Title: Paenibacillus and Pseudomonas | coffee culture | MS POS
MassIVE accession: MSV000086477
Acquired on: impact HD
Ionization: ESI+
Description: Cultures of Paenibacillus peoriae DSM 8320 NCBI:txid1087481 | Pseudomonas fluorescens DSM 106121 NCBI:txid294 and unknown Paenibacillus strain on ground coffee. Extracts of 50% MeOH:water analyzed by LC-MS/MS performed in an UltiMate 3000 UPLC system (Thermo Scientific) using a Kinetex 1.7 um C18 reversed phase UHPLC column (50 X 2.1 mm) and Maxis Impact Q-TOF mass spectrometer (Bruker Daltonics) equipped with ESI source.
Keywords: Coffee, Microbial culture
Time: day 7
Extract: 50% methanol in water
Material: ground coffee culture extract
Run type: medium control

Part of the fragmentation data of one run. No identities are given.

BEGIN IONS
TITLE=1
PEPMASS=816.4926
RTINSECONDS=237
86.0480 130
136.0379 999
137.0410 91
157.0998 62
185.0988 76
235.0835 107
245.1631 105
310.1958 57
316.2069 47
338.1934 470
339.1968 82
348.1787 92
473.2707 281
474.2735 79
479.2808 42
501.2660 828
502.2702 212
572.3066 679
573.3096 232
574.3121 46
685.3946 113
686.3980 45
END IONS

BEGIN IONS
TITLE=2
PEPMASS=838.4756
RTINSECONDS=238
86.0484 13
136.0369 19
338.1925 15
421.2722 9
440.2630 6
501.2666 13
502.2711 7
520.3447 7
572.3076 10
573.3128 7
612.2992 9
679.3838 13
725.3874 95
726.3892 29
727.3900 13
835.3228 7
835.4318 16
835.5013 12
836.3689 12
836.4236 11
836.4895 10
838.4756 999
END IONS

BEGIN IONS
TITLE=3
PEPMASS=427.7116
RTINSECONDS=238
80.9837 235
86.0482 884
151.0389 186
267.0946 207
269.1059 172
286.1330 242
289.1349 185
316.1004 181
348.1628 874
348.6635 401
370.6780 202
371.1691 999
371.6685 423
380.1742 220
411.1726 199
425.1624 298
425.2001 357
425.2334 269
425.2661 241
426.1520 430
426.2095 406
427.7129 666
END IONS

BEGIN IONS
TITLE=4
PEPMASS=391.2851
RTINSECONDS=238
80.9828 114
95.0033 65
95.9983 999
110.0167 63
122.0178 71
136.0385 66
153.0931 76
160.0398 61
161.0241 64
170.1226 109
202.0960 125
230.0554 78
274.1016 70
279.2118 86
334.1255 83
343.1551 84
374.1318 89
388.3127 116
389.1743 189
389.2216 71
389.3128 239
391.2848 579
END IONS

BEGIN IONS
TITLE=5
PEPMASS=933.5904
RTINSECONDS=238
86.0475 32
120.0393 30
136.0380 37
183.1185 24
211.1184 24
229.1313 30
247.1597 93
248.1584 25
275.1579 31
309.1981 41
320.1450 37
409.2305 18
501.2643 21
572.3044 23
696.3765 21
930.3524 23
930.3990 20
930.5266 46
931.4683 46
931.5208 55
931.6024 27
933.5898 999
END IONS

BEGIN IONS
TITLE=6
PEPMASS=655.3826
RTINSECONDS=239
70.0129 182
86.0487 26
131.0787 25
140.1070 24
156.0678 26
183.1190 623
184.1226 61
211.1169 269
212.1201 35
228.1460 727
229.1485 93
245.1059 31
253.1319 29
281.1304 999
282.1335 156
283.1364 27
400.2120 48
428.2099 239
429.2131 60
525.2670 59
526.2713 25
652.3718 34
END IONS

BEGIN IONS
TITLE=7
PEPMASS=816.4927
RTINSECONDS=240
86.0479 142
136.0376 999
137.0413 90
157.0999 63
185.0978 95
235.0835 94
245.1634 109
310.1959 70
316.2089 54
338.1933 462
339.1964 78
348.1787 104
473.2701 296
474.2710 79
479.2812 58
501.2661 838
502.2690 270
572.3063 686
573.3089 216
574.3117 48
685.3957 116
686.3965 53
END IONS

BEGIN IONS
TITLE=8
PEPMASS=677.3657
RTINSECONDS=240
80.9852 6
86.0475 21
120.0390 10
183.1188 18
195.0596 9
207.0856 15
211.1180 9
228.1446 8
250.1291 14
347.1552 9
422.1966 25
423.2123 6
472.2816 7
494.2679 131
495.2699 35
632.3381 11
674.2570 13
674.3165 14
674.3617 13
675.2122 6
675.3620 16
677.3655 999
END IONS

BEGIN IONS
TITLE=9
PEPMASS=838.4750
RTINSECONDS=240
86.0474 35
120.0394 32
136.0383 23
211.1171 29
229.1311 18
245.1043 19
327.1903 20
338.1896 20
357.1898 20
368.2060 20
421.2770 26
521.2853 75
522.2952 17
725.3881 85
726.3878 55
727.4065 18
835.4188 110
835.5061 35
836.3570 36
836.4131 71
836.5065 35
838.4760 999
END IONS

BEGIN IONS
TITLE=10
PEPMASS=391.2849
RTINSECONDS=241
80.9841 104
95.9984 999
109.0574 47
121.0627 68
127.0708 72
137.0215 53
148.0764 46
160.0440 55
184.1060 86
188.0441 47
195.0558 60
230.0936 53
233.1021 46
268.0808 47
306.0992 59
332.1153 71
343.1555 55
388.3091 198
389.1500 83
389.1808 90
389.3112 173
391.2855 432
END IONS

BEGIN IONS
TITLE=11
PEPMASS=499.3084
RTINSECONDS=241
86.0479 999
87.0528 63
120.0413 92
132.0631 97
142.1228 121
152.0723 42
156.0675 271
157.0717 40
157.0993 184
178.0547 43
180.0721 53
184.0658 64
185.0978 80
195.0579 148
227.1139 78
245.1645 210
255.1120 223
256.1170 52
368.2036 52
496.2310 50
497.2029 68
497.2614 76
END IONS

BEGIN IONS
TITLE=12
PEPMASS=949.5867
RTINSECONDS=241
86.0476 14
114.0848 10
263.1544 58
291.1538 26
309.2028 22
320.1445 38
338.1918 13
422.2937 15
437.2693 10
517.3419 13
520.3087 16
521.2897 53
522.2954 20
602.4290 16
603.4363 11
630.4224 64
631.4294 23
802.5112 15
803.5162 12
946.4919 14
947.5729 28
949.5861 999
END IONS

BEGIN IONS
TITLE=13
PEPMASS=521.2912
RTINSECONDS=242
86.0478 35
120.0396 37
164.0738 25
178.0564 27
179.0893 33
180.0719 45
195.0606 70
207.0861 45
208.0703 47
295.1086 383
296.1112 55
338.1895 36
362.1931 100
390.1898 29
407.2223 27
408.2010 999
409.2047 195
410.2080 31
518.2264 39
519.2155 36
519.2872 29
521.2913 937
END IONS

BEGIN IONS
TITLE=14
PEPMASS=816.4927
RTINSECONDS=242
86.0479 175
136.0379 999
137.0417 62
157.0991 94
185.0960 114
235.0831 108
245.1636 142
249.1360 65
310.1941 79
338.1933 423
339.1968 144
348.1779 101
450.2509 63
473.2710 283
501.2671 851
502.2701 229
572.3057 665
573.3069 229
685.3928 125
813.4277 76
814.4041 71
814.4703 65
END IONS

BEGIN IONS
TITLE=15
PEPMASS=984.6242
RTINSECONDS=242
180.0722 17
293.1683 24
310.1978 18
390.2274 26
393.2373 34
475.2834 21
487.2864 18
489.3015 39
570.3298 40
571.3360 18
572.3425 99
573.3465 28
669.3969 28
671.4153 65
672.4173 29
742.4535 41
981.4213 19
981.5160 24
981.5956 28
982.4182 24
982.5028 26
984.6234 999
END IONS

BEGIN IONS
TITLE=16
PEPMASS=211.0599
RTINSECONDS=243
111.0132 24
115.0124 63
139.0489 70
140.0117 41
142.0275 27
166.0309 64
167.0279 137
168.0365 50
169.0440 999
170.0474 73
183.0252 23
185.0421 86
192.0399 60
193.0474 705
194.0492 96
211.0599 810
END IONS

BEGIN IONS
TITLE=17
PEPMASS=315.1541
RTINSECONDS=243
103.0100 34
105.0258 69
131.0456 29
137.0327 53
138.0412 243
139.0460 28
145.0658 24
151.0497 71
152.0589 44
166.0775 27
167.0852 999
168.0886 118
209.1064 20
269.1343 21
271.1612 87
297.1668 22
315.1536 96
END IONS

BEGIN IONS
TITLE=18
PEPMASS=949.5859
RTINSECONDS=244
225.0990 70
263.1539 50
293.1680 48
310.1977 47
320.1469 46
338.1936 191
406.2611 87
437.2708 146
519.3521 134
520.3109 155
521.3096 43
538.3204 91
619.3829 206
620.3867 59
630.4264 74
632.4373 78
637.3917 66
708.4322 190
709.4379 52
821.5190 45
947.6045 47
949.5874 999
END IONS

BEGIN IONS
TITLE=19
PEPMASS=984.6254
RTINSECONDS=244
152.0722 29
211.1172 29
310.1961 27
390.2274 74
393.2441 51
489.3015 51
520.3119 29
570.3289 44
572.3427 174
573.3431 75
574.3534 28
671.4148 97
672.4167 29
708.4374 29
742.4531 54
855.5410 28
981.4655 29
981.5337 28
981.5883 28
982.4721 28
982.5400 41
984.6246 999
END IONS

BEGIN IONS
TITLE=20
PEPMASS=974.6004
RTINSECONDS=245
225.0997 7
338.1934 12
339.1953 12
437.2687 12
438.2752 9
520.3129 11
521.3107 10
538.3182 7
539.3278 11
619.3796 11
620.3838 20
621.3903 11
637.3945 6
638.3991 7
708.4402 7
709.4337 16
861.5111 19
862.5204 10
971.4951 7
971.5645 10
972.5510 15
974.6005 999
END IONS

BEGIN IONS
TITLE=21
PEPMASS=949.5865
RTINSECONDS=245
225.0982 59
263.1541 45
293.1682 41
320.1442 39
338.1926 111
406.2602 88
437.2680 105
519.3509 128
520.3097 103
521.3125 28
538.3226 71
619.3818 151
620.3841 42
630.4237 64
631.4272 28
632.4396 62
633.4432 27
637.3949 45
708.4334 106
709.4360 26
947.5972 28
949.5872 999
END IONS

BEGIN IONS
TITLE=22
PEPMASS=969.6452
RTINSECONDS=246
86.0479 94
225.0984 239
310.1982 170
338.1937 650
339.1977 103
393.2390 115
437.2687 856
438.2709 184
520.3105 585
521.3086 196
538.3217 474
539.3256 111
619.3817 988
620.3864 373
621.3898 109
637.3926 490
638.3931 173
708.4320 999
709.4357 436
821.5220 301
822.5281 124
825.5545 128
END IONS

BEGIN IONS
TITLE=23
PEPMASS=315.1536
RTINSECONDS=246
95.0022 80
103.0079 64
105.0259 72
120.0411 82
121.0269 78
123.0488 64
131.0478 73
137.0286 84
138.0408 248
139.0429 97
149.0244 125
151.0499 118
164.0380 107
167.0850 999
168.0897 133
184.0451 102
202.0613 80
211.1176 96
217.0591 70
271.1205 62
313.1819 83
315.1539 150
END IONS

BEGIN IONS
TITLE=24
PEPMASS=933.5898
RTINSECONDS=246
86.0473 64
120.0409 31
136.0381 50
183.1171 27
211.1169 28
228.1481 35
229.1310 51
247.1576 74
275.1532 29
309.2000 36
320.1444 43
473.2766 26
510.2679 30
606.3291 33
620.4694 29
930.3748 39
930.4271 51
930.4957 121
930.5701 108
931.5060 74
931.5663 67
933.5911 999
END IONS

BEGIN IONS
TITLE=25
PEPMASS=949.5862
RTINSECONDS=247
225.0972 23
263.1544 49
291.1531 22
293.1690 27
320.1451 39
338.1939 52
406.2606 62
437.2696 42
517.3383 23
519.3506 85
520.3100 45
538.3181 26
602.4268 27
619.3820 51
630.4229 77
631.4272 31
632.4362 42
637.3932 20
708.4346 43
802.5168 24
947.5372 28
949.5863 999
END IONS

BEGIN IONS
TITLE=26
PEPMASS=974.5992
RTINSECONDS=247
86.0476 17
211.1178 17
229.1283 27
251.1158 31
339.1949 17
364.2092 27
463.2852 29
521.3120 17
527.2758 34
546.3309 18
564.3318 32
619.3813 18
620.3841 19
645.3962 28
709.4344 23
734.4492 38
861.5182 17
971.4664 26
971.5670 28
972.4761 21
972.5485 46
974.6010 999
END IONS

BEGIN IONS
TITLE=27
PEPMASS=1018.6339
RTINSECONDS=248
166.0891 279
216.0970 88
229.1324 127
320.1425 160
329.1906 85
357.1883 336
433.2356 67
470.2826 370
471.2831 125
527.2856 79
583.3685 488
584.3746 205
678.3488 239
679.3524 89
696.4590 138
697.4585 95
774.4789 115
1014.6362 97
1015.4894 82
1015.6400 156
1016.6416 290
1018.6293 999
END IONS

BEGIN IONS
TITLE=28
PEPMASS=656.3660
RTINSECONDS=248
70.0126 105
156.0677 24
183.1193 40
217.1096 23
229.1303 999
230.1346 110
253.1328 34
281.1307 440
282.1338 67
428.2099 52
END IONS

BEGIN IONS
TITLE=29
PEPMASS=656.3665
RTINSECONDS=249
70.0125 137
156.0672 29
183.1192 69
184.0759 43
195.0590 25
217.1059 24
229.1301 999
230.1340 125
253.1326 21
281.1308 506
282.1340 64
428.2105 37
653.3423 26
654.2709 29
END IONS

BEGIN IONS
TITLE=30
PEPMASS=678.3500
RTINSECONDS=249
86.0484 93
120.0391 54
180.1065 39
183.1195 60
191.0421 36
195.0595 38
207.0859 71
228.1475 52
229.1311 64
307.1516 35
382.1604 43
422.1942 42
468.2080 33
495.2512 67
565.2608 326
566.2666 74
675.2899 50
675.3683 79
676.2515 35
676.3299 60
676.3870 59
678.3501 999
END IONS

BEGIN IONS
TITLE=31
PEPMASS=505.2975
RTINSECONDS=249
95.9997 72
122.0566 69
132.0409 107
150.0559 999
151.0594 148
178.0547 763
179.0595 104
180.0723 67
195.0588 259
208.1172 81
219.1233 243
236.1155 358
247.1221 126
264.1131 87
275.1183 179
291.1519 65
349.2106 462
502.2450 67
503.2068 66
503.2540 97
503.2967 72
505.2990 69
END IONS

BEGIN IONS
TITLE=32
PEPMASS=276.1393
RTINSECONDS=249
80.9840 26
98.9317 34
110.0170 182
121.0287 28
123.0263 36
124.0367 26
124.0730 65
137.0219 46
137.0498 47
159.0551 26
160.0439 25
166.0897 999
167.0923 122
176.0445 25
186.0698 25
190.0562 42
202.0939 30
215.0907 28
217.0606 25
244.0737 29
274.1160 50
276.1416 94
END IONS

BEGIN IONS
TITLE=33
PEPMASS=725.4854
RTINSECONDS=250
86.0480 329
120.0391 113
173.0600 223
177.0235 97
186.1178 69
211.1168 102
214.1195 169
229.1301 82
310.1631 75
327.2125 999
328.2150 243
378.2288 75
396.2414 73
412.2365 67
440.3040 501
441.3041 129
553.3980 70
722.3011 89
722.3647 101
722.4491 102
723.2960 98
723.3738 142
END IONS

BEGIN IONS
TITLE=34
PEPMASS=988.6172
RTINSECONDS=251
86.0482 9
120.0397 8
211.1191 13
277.1359 8
310.1960 13
352.2107 9
393.2412 18
412.2565 8
451.2840 13
452.2842 11
572.3450 10
582.3604 11
634.4026 16
678.3596 9
723.4521 18
875.5347 25
984.6234 46
985.4943 13
985.6265 62
986.4245 9
986.6273 46
988.6174 999
END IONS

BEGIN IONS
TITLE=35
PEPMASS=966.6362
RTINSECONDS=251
211.1179 234
239.1145 347
310.1974 534
352.2104 531
393.2392 586
411.2513 412
451.2841 678
452.2868 284
492.3119 266
534.3257 548
552.3394 345
553.3440 178
581.3652 616
633.3992 999
634.4041 416
651.4114 440
722.4498 963
723.4526 408
825.5509 301
835.5330 233
963.6024 603
964.6095 429
END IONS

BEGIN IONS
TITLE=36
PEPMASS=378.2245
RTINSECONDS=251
80.9828 94
95.9996 148
120.0401 161
137.0212 129
160.0423 87
166.0519 85
175.0427 76
189.0569 78
195.0581 143
217.0686 83
227.0649 110
232.0725 76
233.0714 77
240.0781 82
244.0702 84
255.0993 75
277.1203 75
308.1422 94
316.1116 82
376.1442 290
376.2052 153
378.2258 999
END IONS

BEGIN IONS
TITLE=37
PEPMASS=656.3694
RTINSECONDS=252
70.0123 151
80.9839 58
86.0479 44
156.0683 38
163.0042 28
183.1181 52
184.0746 29
195.0591 47
211.1167 35
229.1304 999
230.1337 141
249.1729 69
253.1344 42
281.1310 468
282.1340 98
305.1685 35
428.2145 36
653.2922 48
653.3817 41
654.3027 54
654.3618 54
656.3660 52
END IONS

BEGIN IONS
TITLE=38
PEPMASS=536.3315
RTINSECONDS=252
80.9838 36
86.0481 173
104.0628 137
120.0397 33
124.9595 77
136.0368 78
137.0211 37
168.1074 37
184.0432 999
185.0457 46
195.0594 157
216.0999 41
235.1570 99
258.0930 53
296.1417 92
518.3204 155
519.3227 50
533.2311 56
533.2736 44
534.1945 56
534.2543 87
534.3151 81
END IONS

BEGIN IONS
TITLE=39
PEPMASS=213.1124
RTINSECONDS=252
91.0064 46
94.0199 25
107.0167 24
121.0355 181
122.0430 999
123.0463 55
135.0559 23
145.0384 32
154.0305 27
168.0383 26
169.0433 103
170.0524 51
171.0579 30
172.0450 29
174.0603 53
183.0642 27
185.0438 25
193.0498 37
197.0764 29
198.0633 75
211.0623 65
213.1129 220
END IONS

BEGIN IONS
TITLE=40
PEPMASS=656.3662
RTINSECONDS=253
70.0121 147
80.9825 40
86.0479 61
120.0395 74
136.0377 38
183.1181 41
195.0602 67
211.1174 58
229.1308 999
230.1346 107
253.1340 52
281.1297 559
282.1339 53
315.1414 44
316.1397 44
428.2062 40
653.2451 44
653.3001 89
653.3422 69
654.2419 66
654.2852 76
654.3597 90
END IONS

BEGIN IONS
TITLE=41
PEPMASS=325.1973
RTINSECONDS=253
80.9848 62
82.0148 144
95.0035 65
136.0725 47
138.0902 999
139.0936 143
151.0375 43
160.0416 66
166.1261 46
200.0754 46
227.0640 44
240.0780 45
251.1898 266
252.0802 45
252.1950 70
282.0917 53
294.0702 63
297.2002 385
298.2062 56
308.1152 65
323.1252 63
323.1594 58
END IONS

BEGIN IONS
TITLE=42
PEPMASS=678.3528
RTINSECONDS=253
86.0490 196
120.0393 119
159.0583 85
163.0052 84
180.0706 86
182.0875 165
183.1156 104
195.0586 209
210.0847 125
211.1188 86
229.1304 469
305.1313 86
307.1478 142
495.2433 101
565.2598 293
566.2606 109
675.2648 114
675.3151 131
675.3699 126
676.2997 160
676.3807 168
678.3517 999
END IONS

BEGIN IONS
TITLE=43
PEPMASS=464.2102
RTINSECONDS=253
118.0247 31
136.0385 105
165.0227 41
182.0518 45
187.0568 999
188.0615 116
190.0564 40
193.1039 86
195.0618 32
221.1028 115
236.1006 27
238.1172 28
246.1274 85
255.1278 138
349.1981 39
351.2142 44
439.2170 72
462.1530 36
462.1899 53
462.2471 39
462.2880 57
464.2104 355
END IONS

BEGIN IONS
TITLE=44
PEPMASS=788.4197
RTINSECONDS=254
70.0121 17
80.9841 20
86.0477 41
120.0385 18
173.0581 29
183.1185 29
195.0589 30
211.1202 26
228.1457 26
229.1302 23
279.1507 37
320.1457 18
392.2464 44
618.4190 21
717.3818 108
718.3807 27
785.3538 28
785.3940 27
785.4688 34
786.2800 24
786.4229 40
788.4232 999
END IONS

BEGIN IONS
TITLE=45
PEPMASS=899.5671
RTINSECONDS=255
86.0480 131
216.0765 75
227.1502 39
241.1328 109
319.1609 35
320.1436 354
321.1476 58
326.2290 108
354.2257 999
355.2286 228
433.2365 97
467.3170 867
468.2182 53
468.3182 216
469.3232 46
580.4048 235
581.3013 56
581.4100 76
582.3010 36
652.3326 55
896.5150 37
897.4811 47
END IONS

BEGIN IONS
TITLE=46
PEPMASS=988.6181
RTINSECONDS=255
138.0532 69
211.1184 94
320.1426 142
327.1768 139
376.2099 145
440.2661 242
475.2867 140
553.3573 320
554.3582 103
558.3241 138
559.3284 114
576.3424 115
657.3969 224
658.4007 102
666.4496 114
746.4510 169
984.6320 117
985.5820 111
985.6229 112
986.5081 101
986.6126 288
988.6152 999
END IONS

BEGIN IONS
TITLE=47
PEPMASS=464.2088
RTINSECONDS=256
80.9833 146
86.0481 123
108.0010 271
120.0410 136
136.0378 141
137.0220 124
166.0552 134
187.0574 999
188.0599 147
190.0558 135
193.1037 464
195.0596 243
221.1028 438
238.0816 136
249.1406 128
255.1318 202
349.1939 125
351.1775 858
439.2158 165
462.1905 298
462.2533 242
464.2097 391
END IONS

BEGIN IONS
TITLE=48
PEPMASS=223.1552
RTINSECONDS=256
83.0115 97
109.0314 25
110.0050 107
111.0124 999
112.0155 65
123.0161 35
124.0226 41
125.0683 33
135.0541 39
136.0369 25
137.0330 61
138.0410 158
151.0505 30
153.0677 609
154.0690 48
165.0694 26
167.0848 34
180.0955 70
181.1033 131
182.1038 23
196.0739 23
223.1548 246
END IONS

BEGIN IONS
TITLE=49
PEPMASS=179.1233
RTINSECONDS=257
79.0032 59
80.0008 79
96.0335 55
98.9317 151
107.0149 87
108.0285 55
110.0277 59
111.0132 84
116.9454 81
120.0373 66
121.0366 328
122.0438 848
123.0510 999
133.0374 67
134.0190 116
135.0537 148
136.0612 102
137.0701 96
162.0560 56
163.0915 56
164.1012 97
179.1235 279
END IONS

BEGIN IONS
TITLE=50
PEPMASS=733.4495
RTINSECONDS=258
86.0485 30
183.1198 16
192.1088 24
195.0595 24
217.1087 15
220.1092 23
228.1443 23
229.1311 21
303.1518 23
335.2027 19
464.2701 30
469.2996 20
507.2749 29
620.3631 167
621.3680 40
622.3727 30
730.3870 30
730.4890 76
731.2930 17
731.3937 30
731.4874 45
733.4519 999
END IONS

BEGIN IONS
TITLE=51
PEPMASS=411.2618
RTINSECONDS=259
80.9837 144
95.0021 111
95.9978 488
110.0169 114
120.0410 217
151.0381 168
195.0573 173
195.1245 175
216.0758 166
241.0625 121
244.1074 124
249.1395 126
263.1072 121
281.1207 153
282.1204 148
283.0776 260
351.1690 422
367.2231 131
409.1756 223
409.1974 262
409.2400 228
411.2613 999
END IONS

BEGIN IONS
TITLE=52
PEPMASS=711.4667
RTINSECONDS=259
86.0476 152
136.0380 91
183.0815 168
185.0994 98
186.1202 126
245.1650 101
254.1284 97
277.1374 93
281.1672 111
297.1627 999
298.1631 130
299.1780 129
311.2155 112
335.2045 167
380.2434 103
396.2376 442
397.2392 99
467.2786 224
469.2993 102
600.3359 101
708.4059 101
709.3870 123
END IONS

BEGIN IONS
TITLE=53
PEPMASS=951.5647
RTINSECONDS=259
155.0471 35
225.1006 35
320.1441 42
338.1924 138
339.1936 49
393.2414 115
437.2670 105
519.3521 41
520.3098 274
521.3154 85
619.3829 186
620.3833 62
632.4344 42
690.4205 68
803.5123 35
947.5917 84
948.5247 40
948.5991 92
949.4359 31
949.4911 46
949.5848 188
951.5620 999
END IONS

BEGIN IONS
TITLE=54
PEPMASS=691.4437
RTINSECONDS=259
86.0487 130
120.0398 113
157.1006 80
185.0957 76
193.0690 70
195.0607 82
229.1292 194
277.1358 999
278.1385 145
279.1447 67
335.2040 256
376.1385 66
376.2093 223
377.2131 107
379.1436 100
382.1654 66
447.2525 249
688.3542 95
688.4301 80
689.2941 77
689.3389 101
691.4453 383
END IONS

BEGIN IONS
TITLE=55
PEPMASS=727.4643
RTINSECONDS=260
72.0287 121
86.0483 51
157.0991 96
171.0815 45
185.0987 91
245.1638 77
285.1618 37
295.1472 222
313.1597 496
314.1621 73
366.2267 51
384.2385 115
385.2407 33
394.2234 664
395.2269 146
412.2354 999
413.2384 230
414.2404 37
483.2762 758
484.2794 207
485.2823 36
596.3655 67
END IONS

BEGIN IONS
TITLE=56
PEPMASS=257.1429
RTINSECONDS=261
79.0040 67
95.0111 55
96.9945 47
98.9305 38
103.0106 77
105.0255 961
106.0290 70
109.0321 93
123.0148 140
124.0229 384
125.0289 54
137.0326 402
138.0399 48
151.0502 51
153.0677 999
154.0698 84
173.0740 87
187.0530 42
228.0766 39
228.1029 147
255.0923 47
257.1427 464
END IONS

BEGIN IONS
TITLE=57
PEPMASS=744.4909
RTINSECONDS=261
72.0283 81
86.0482 50
157.0992 100
185.0977 77
245.1646 84
295.1472 123
313.1592 396
314.1635 68
316.2097 59
366.2263 55
384.2397 91
394.2239 535
395.2260 108
412.2354 906
413.2380 201
483.2769 999
484.2797 289
523.2696 64
596.3649 178
636.3599 459
637.3605 50
705.4218 53
END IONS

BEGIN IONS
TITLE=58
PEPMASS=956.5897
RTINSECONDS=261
86.0480 41
136.0367 22
320.1439 40
377.1679 22
393.2427 30
410.2556 33
438.2741 27
465.3401 38
483.2744 30
520.3101 26
521.3162 30
522.3179 31
523.3486 29
523.3767 29
646.3774 54
647.3848 30
843.5067 24
952.5674 98
953.5693 107
954.4539 35
954.5548 34
956.5883 999
END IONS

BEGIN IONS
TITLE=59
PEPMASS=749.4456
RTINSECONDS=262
86.0473 6
235.1202 11
398.2346 7
413.2390 8
437.2690 8
477.2651 6
484.2777 6
485.2839 8
523.2704 22
590.3533 25
591.3533 7
592.3340 10
618.3481 13
636.3584 163
637.3629 53
638.3647 10
705.4177 19
706.4218 7
731.4365 8
746.4772 11
747.4595 8
749.4468 999
END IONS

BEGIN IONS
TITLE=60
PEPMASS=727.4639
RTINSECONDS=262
72.0286 112
86.0470 67
136.0372 59
157.0999 134
171.0805 49
185.0986 109
245.1638 92
285.1633 48
295.1475 243
313.1597 518
314.1634 87
316.2070 46
366.2247 61
384.2382 121
394.2226 661
395.2271 125
412.2353 999
413.2377 270
416.2061 52
483.2769 764
484.2788 204
596.3677 64
END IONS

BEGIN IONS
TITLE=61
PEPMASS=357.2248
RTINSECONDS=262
85.0160 94
86.0483 999
87.0515 141
95.0011 40
95.0390 41
95.9986 51
132.0630 354
133.0616 38
138.0908 308
139.0950 45
145.0647 56
170.1225 52
172.0792 44
198.1214 117
229.1137 38
233.1049 41
257.0802 37
285.1735 45
309.1431 45
331.1891 236
355.1263 50
355.1545 77
END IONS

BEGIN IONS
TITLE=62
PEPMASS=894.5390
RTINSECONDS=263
86.0475 8
277.1721 8
320.1459 17
321.1458 9
327.2126 18
328.2184 11
354.2266 15
440.3036 20
441.3108 13
465.2633 10
467.3155 14
535.3094 8
554.3959 8
555.4003 7
575.3392 29
576.3496 19
635.3806 9
747.4651 61
748.4706 28
892.4116 7
892.5356 13
894.5400 999
END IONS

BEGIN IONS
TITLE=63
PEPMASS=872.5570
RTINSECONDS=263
86.0478 95
155.0468 64
214.1176 57
227.1504 34
299.2159 23
319.1602 35
320.1451 474
321.1474 82
327.2130 999
328.2169 168
412.3091 25
433.2372 86
440.3045 872
441.3083 232
442.3111 31
553.3940 224
554.3977 66
END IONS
